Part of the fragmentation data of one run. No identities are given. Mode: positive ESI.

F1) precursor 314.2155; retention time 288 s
314.211:999 159.067:362 172.075:220 175.061:175 198.091:165 312.225:154 184.072:143 158.059:139 188.068:137 174.055:121 176.067:88 160.072:70 185.079:70 196.075:70 296.201:54 183.070:54 162.054:47 200.073:47

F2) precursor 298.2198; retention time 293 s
298.216:999 184.074:332 159.066:317 172.077:165 185.082:142 296.197:89 186.087:89 173.081:57 175.062:53 174.055:44 168.082:43 210.094:42 160.072:36 196.076:36 176.069:24 130.064:21 145.053:21 187.094:18

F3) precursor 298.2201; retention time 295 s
298.217:999 184.075:338 159.067:295 172.075:196 185.082:104 296.201:96 186.091:69 211.100:49 173.082:39 196.075:30 168.080:29 210.095:28 156.082:22 198.090:22 183.068:21 145.050:20 197.077:19 199.095:18

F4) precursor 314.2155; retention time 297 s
314.211:999 159.067:221 175.062:190 188.068:124 172.076:123 184.075:100 146.058:97 312.229:85 198.092:70 162.051:63 174.055:53 176.067:52 202.086:39 185.081:38 212.106:37 189.077:31 158.060:28 147.067:28

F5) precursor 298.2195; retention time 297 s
298.217:999 184.075:383 159.068:340 172.075:199 185.083:146 186.089:63 173.082:40 168.078:31 296.198:29 198.093:22 228.138:20 210.094:20 183.071:20 187.092:16 211.099:15 160.075:13 214.128:11 130.067:9

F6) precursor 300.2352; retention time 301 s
300.233:999 298.217:562 159.068:216 184.075:204 172.076:194 185.081:112 160.069:48 173.079:46 186.089:37 168.082:22 198.091:18 298.343:17 158.061:12

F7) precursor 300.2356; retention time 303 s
300.232:999 298.217:596 159.069:330 184.075:300 172.077:139 185.082:102 186.088:41 198.090:41 160.073:32 173.084:24 168.080:17 175.063:15 200.099:14 146.057:13 158.058:13

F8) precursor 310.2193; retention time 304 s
174.058:999 175.067:999 188.068:999 172.078:940 173.078:892 159.070:776 184.071:737 146.062:620 200.070:456 162.056:427 196.075:427 158.057:388 193.123:359 161.125:310 101.008:291 185.086:291 199.059:291 212.061:291

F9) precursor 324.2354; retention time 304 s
324.231:999 184.075:686 172.075:638 198.086:313 185.081:303 159.069:262 160.076:202 173.080:142 199.097:138 146.051:136 190.034:126 183.064:117 196.084:113 212.108:76 309.676:74 171.030:72 218.062:68 239.123:68

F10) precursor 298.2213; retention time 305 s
298.218:999 159.068:435 184.076:427 172.076:223 185.083:201 186.089:89 168.080:41 198.092:33 173.083:32 160.071:30 158.060:16 187.093:9

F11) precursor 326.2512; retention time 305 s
326.248:999 324.231:460 172.077:297 184.074:168 198.092:116 159.066:115 186.091:74 185.083:71 173.080:67 183.071:45 160.077:41 199.097:33 190.039:33 180.048:30 200.104:25 189.097:21 270.047:20 155.074:18

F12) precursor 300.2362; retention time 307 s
300.232:999 298.216:245 159.068:236 172.077:151 184.074:145 185.082:50 186.088:42 173.081:37 160.070:26 175.058:22 198.090:22 228.136:16 168.086:12 118.072:11 169.078:11 162.056:10 174.075:7 144.038:6

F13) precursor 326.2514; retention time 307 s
326.247:999 324.233:320 172.076:293 159.068:137 198.092:133 184.075:133 173.079:68 199.097:49 185.081:46 186.093:42 214.121:26 160.073:25 254.155:18 145.060:17 196.075:14 183.067:12 213.111:12 270.193:11

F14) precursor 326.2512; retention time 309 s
326.248:999 324.231:356 172.076:337 159.066:175 198.090:121 184.075:108 160.073:97 199.097:55 173.082:49 185.082:40 186.090:39 145.051:30 146.031:29 183.067:29 168.084:22 187.097:20 225.107:16 283.201:16

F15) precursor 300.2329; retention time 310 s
300.231:999 298.219:450 184.072:258 172.075:222 185.077:197 159.065:191 186.096:96 175.062:94 147.068:92 188.090:75 173.069:73 130.067:71 189.079:71 182.976:69 198.093:69 228.143:67 201.078:65 289.131:63

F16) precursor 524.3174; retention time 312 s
357.185:999 381.259:806 211.134:524 153.127:328 187.057:262 281.145:231 245.110:193 409.168:181 135.118:174 160.066:154 339.678:150 349.153:147 382.247:139 171.132:131 337.192:127 172.140:123 274.146:123 313.115:120

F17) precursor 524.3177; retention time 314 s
357.190:999 381.259:813 211.131:561 263.039:275 171.137:272 317.143:202 270.182:176 391.163:143 373.224:139 112.083:126 305.123:123 171.013:120 185.013:120 116.987:116 169.043:116 135.119:113 245.030:113 281.124:113

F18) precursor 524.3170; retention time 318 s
381.260:999 357.190:762 211.131:679 411.205:314 329.139:230 409.180:192 313.114:179 263.115:154 169.048:150 209.087:150 173.011:131 412.224:131 473.727:125 135.116:118 331.156:115 296.165:112 81.067:106 158.996:106

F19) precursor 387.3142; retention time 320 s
324.325:999 325.328:231 163.146:196 95.082:83 239.104:79 181.153:74 121.097:64 153.116:64 326.334:64 367.358:64 384.356:64 107.086:61 312.239:59 371.228:59 135.116:56 306.332:52 363.192:52 383.311:52

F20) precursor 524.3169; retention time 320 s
381.261:999 357.189:774 211.130:746 153.129:339 135.116:237 171.141:175 209.083:175 415.239:173 176.999:130 411.206:128 191.018:114 305.134:114 185.086:107 519.378:107 263.046:102 329.130:97 290.152:95 299.140:92

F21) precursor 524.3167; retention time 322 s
381.258:999 357.186:770 211.128:518 263.111:149 409.178:133 269.105:116 153.126:115 169.050:106 203.093:103 382.250:103 299.116:100 245.106:93 317.121:91 252.139:84 146.999:83 415.238:83 102.016:81 358.193:78

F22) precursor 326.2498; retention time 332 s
326.247:999 184.073:236 159.070:207 185.080:179 172.074:165 160.066:150 271.116:104 198.088:102 289.127:82 256.162:80 237.116:71 171.814:70 131.006:66 245.109:66 267.184:66 155.050:64 262.082:62 192.027:59

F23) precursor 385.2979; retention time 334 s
153.124:999 71.082:874 81.072:874 109.100:874 133.057:849 135.107:849 324.326:849 245.063:824 286.180:824 137.139:774 187.103:724 147.029:699 163.153:674 319.181:674 171.146:649 337.204:599 338.340:599 205.074:575

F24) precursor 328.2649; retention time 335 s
328.262:999 326.247:455 184.073:171 159.066:166 172.075:76 185.080:46 160.074:43 82.977:38 235.079:35 173.081:33 191.038:30 211.143:30 233.070:30 245.093:29 188.063:29 214.109:29 271.122:29 239.047:28

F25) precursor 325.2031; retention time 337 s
159.065:999 227.099:914 184.073:898 114.001:762 84.957:677 172.070:677 190.032:660 175.062:626 185.080:626 221.037:576 81.072:559 263.115:559 167.002:542 202.046:542 203.089:525 284.189:525 173.081:491 253.111:491

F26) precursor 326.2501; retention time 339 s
326.249:999 184.073:395 185.082:220 159.065:147 271.120:77 172.073:66 186.085:58 168.083:54 160.070:53 221.103:53 245.079:45 173.086:38 263.119:37 185.006:36 295.123:36 228.134:35 183.037:33 253.111:33

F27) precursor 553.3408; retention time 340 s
553.337:999 357.188:528 407.275:397 211.129:369 409.291:265 239.166:122 169.048:97 340.315:97 358.196:78 187.060:72 383.206:68 408.275:63 221.103:62 385.214:61 410.297:59 212.132:56 438.224:53 144.015:49

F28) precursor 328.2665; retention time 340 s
328.262:999 326.250:204 184.076:152 159.067:105 185.082:82 172.076:61 173.086:51 242.156:45 227.099:43 168.081:36 160.069:33 273.134:26 225.025:25 221.065:24 212.182:23 245.026:23 291.140:23 198.089:23

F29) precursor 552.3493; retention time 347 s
409.290:999 169.045:310 211.129:295 239.163:274 357.184:232 425.257:220 413.228:156 537.343:144 411.212:135 164.140:126 245.034:126 385.225:126 203.026:123 109.099:120 295.171:117 97.066:114 171.143:111 286.183:111

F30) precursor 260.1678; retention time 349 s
260.166:999 175.063:372 147.068:170 258.147:128 188.070:112 146.060:69 186.054:68 244.167:55 200.067:39 176.085:37 187.060:36 198.089:36 172.073:31 245.173:31 160.075:30 229.108:29 177.072:28 189.079:27

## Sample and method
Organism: Pseudomonas aeruginosa
Mass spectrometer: microTOF LC
Study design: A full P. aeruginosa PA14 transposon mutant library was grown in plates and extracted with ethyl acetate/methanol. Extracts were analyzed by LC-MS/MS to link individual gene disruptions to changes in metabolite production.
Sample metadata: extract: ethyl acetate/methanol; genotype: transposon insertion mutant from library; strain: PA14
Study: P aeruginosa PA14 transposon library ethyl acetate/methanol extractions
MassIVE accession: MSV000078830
